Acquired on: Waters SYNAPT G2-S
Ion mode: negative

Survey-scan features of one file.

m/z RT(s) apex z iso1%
321.640 306 1.2e3 - -
321.772 306 9.4e2 - -
253.144 306 7.4e2 - -
321.019 306 7.2e2 - -
460.961 306 7.2e2 - -
321.584 306 5.9e2 - -
321.546 306 5.9e2 - -
321.464 306 4.7e2 - -
419.010 306 4.7e2 - -
530.960 306 4.2e2 - -
248.846 306 3.6e2 - -
291.090 306 3.1e2 - -
560.942 311 1.9e3 1 26
484.956 311 1.8e3 - -
245.860 311 1.7e3 - -
321.712 311 1.3e3 - -
147.045 311 1.3e3 - -
604.904 311 1.3e3 - -
404.995 311 1.2e3 - -
322.843 311 1.2e3 - -
680.890 311 1.1e3 - -
411.013 311 1.1e3 - -
321.646 311 1.0e3 - -
456.961 311 8.6e2 - -
321.613 311 8.0e2 - -
358.998 311 6.0e2 - -
395.007 311 5.7e2 - -
346.133 311 5.6e2 - -
785.024 311 5.1e2 - -
552.944 311 4.8e2 - -
693.037 311 4.5e2 - -
465.968 311 4.0e2 - -
321.572 311 3.7e2 - -
472.983 311 3.1e2 - -
160.040 311 3.0e2 - -
562.902 311 2.6e2 - -
443.193 314 1.9e3 - -
365.088 314 1.3e3 - -
254.140 314 7.7e2 - -
201.023 314 5.8e2 - -
495.224 314 5.8e2 - -
112.986 314 5.8e2 - -
479.002 314 5.6e2 - -
724.855 314 5.5e2 - -
409.023 314 4.5e2 - -
583.929 314 4.3e2 - -
546.927 314 3.9e2 - -
153.903 314 3.2e2 - -
500.941 319 1.4e3 - -
225.113 319 1.1e3 - -
239.070 319 1.1e3 - -
468.952 319 9.6e2 - -
542.147 319 8.6e2 - -
352.011 319 8.1e2 - -
469.954 319 8.0e2 - -
385.149 319 7.3e2 - -
395.877 319 4.1e2 - -
285.066 322 1.8e3 - -
352.998 322 1.4e3 - -
321.090 322 1.3e3 - -
397.095 322 1.3e3 - -
323.019 322 8.2e2 - -
381.000 322 6.3e2 - -
195.913 326 3.9e2 - -
359.135 331 2.1e3 - -
197.892 331 9.0e2 - -
490.933 331 6.7e2 - -
486.178 331 5.1e2 - -
408.034 331 5.1e2 - -
287.093 331 4.9e2 - -
320.051 331 3.8e2 - -
188.925 331 3.4e2 - -
367.177 334 1.6e3 - -
145.931 334 8.1e2 - -
359.069 334 6.5e2 - -
111.009 334 4.6e2 - -
309.869 334 4.0e2 - -
227.129 339 1.8e3 - -
370.983 339 1.4e3 - -
333.156 339 1.3e3 - -
183.103 339 1.2e3 - -
292.122 339 8.0e2 - -
225.056 339 4.8e2 - -
230.997 339 3.8e2 - -
497.075 342 2.2e3 1 28
407.174 342 2.0e3 - -
318.138 342 1.2e3 - -
438.974 342 1.0e3 - -
414.185 342 6.5e2 - -
229.144 342 5.4e2 - -
341.124 342 4.5e2 - -
363.203 347 1.6e3 - -
200.987 347 1.0e3 - -
211.098 347 9.1e2 - -
322.905 347 8.0e2 - -
486.181 351 2.2e3 - -
362.164 351 2.0e3 1 27
267.161 351 2.0e3 - -
332.153 351 1.7e3 - -
403.198 351 1.7e3 - -
463.160 351 1.4e3 - -
268.156 351 1.3e3 - -
555.044 351 1.3e3 - -
480.098 351 1.1e3 - -
288.127 351 1.0e3 - -
257.082 351 1.0e3 - -
428.136 351 9.6e2 - -
291.091 351 7.5e2 - -
239.904 351 6.9e2 - -
349.167 351 4.7e2 - -
316.888 351 4.7e2 - -
555.120 351 4.5e2 - -
218.867 351 4.2e2 - -
373.037 354 1.3e3 - -
527.048 354 1.0e3 - -
319.029 354 9.2e2 - -
146.961 354 3.3e2 - -
199.997 359 2.1e3 - -
285.171 359 1.7e3 - -
547.016 359 1.2e3 - -
283.155 359 9.2e2 - -
399.165 359 8.5e2 - -
315.181 359 7.6e2 - -
130.967 359 7.1e2 - -
343.213 359 5.7e2 - -
577.026 359 4.3e2 - -
575.085 363 7.6e2 - -
487.182 368 8.6e2 - -
435.202 368 8.2e2 - -
439.159 371 1.9e3 - -
459.223 376 1.5e3 - -
423.165 376 1.1e3 - -
430.217 376 7.9e2 - -
304.123 380 2.1e3 - -
283.119 380 1.7e3 - -
461.242 380 1.0e3 - -
327.108 380 1.0e3 - -
407.172 383 2.1e3 - -
235.134 383 2.1e3 - -
389.181 383 1.8e3 - -
426.160 383 1.2e3 - -
281.176 383 1.2e3 - -
274.112 383 1.0e3 - -
485.238 383 6.6e2 - -
381.027 383 6.5e2 - -
588.212 383 4.4e2 - -
297.171 388 2.0e3 - -
239.165 388 2.0e3 - -
413.181 388 1.9e3 - -
309.133 388 1.6e3 - -
433.206 388 1.5e3 - -
265.108 388 1.3e3 - -
299.186 388 1.1e3 - -
276.126 388 8.5e2 - -
179.056 388 7.8e2 - -
291.124 388 5.8e2 - -
383.205 388 5.1e2 - -
341.197 388 4.5e2 - -
237.111 392 1.8e3 - -
207.994 392 1.7e3 - -
162.023 392 1.6e3 - -
386.164 392 1.5e3 - -
467.191 392 1.4e3 - -
313.166 392 1.3e3 - -
541.029 392 1.1e3 - -
285.171 392 9.8e2 - -
535.051 392 9.0e2 - -
465.214 392 8.8e2 - -
378.011 392 7.6e2 - -
247.099 392 7.1e2 - -
315.181 392 6.5e2 - -
306.920 392 4.8e2 - -
343.141 397 1.8e3 - -
249.113 397 1.7e3 - -
317.069 397 1.2e3 - -
437.218 397 8.4e2 - -
602.228 397 8.2e2 - -
397.186 397 7.5e2 - -
279.160 397 5.5e2 - -
325.202 397 5.2e2 - -
373.260 397 5.1e2 - -
364.997 400 2.2e3 - -
267.160 400 2.0e3 - -
393.027 400 1.8e3 - -
257.176 400 1.8e3 - -
269.139 400 1.6e3 - -
178.984 400 1.2e3 - -
350.167 400 8.4e2 - -
461.183 400 5.2e2 - -
349.165 405 2.0e3 - -
279.125 405 1.9e3 - -
530.070 405 1.8e3 - -
367.176 405 1.4e3 - -
365.161 405 1.3e3 - -
333.132 405 1.1e3 - -
425.218 405 8.7e2 - -
239.129 405 8.0e2 - -
510.239 405 7.6e2 - -
341.159 405 7.3e2 - -
237.149 405 6.5e2 - -
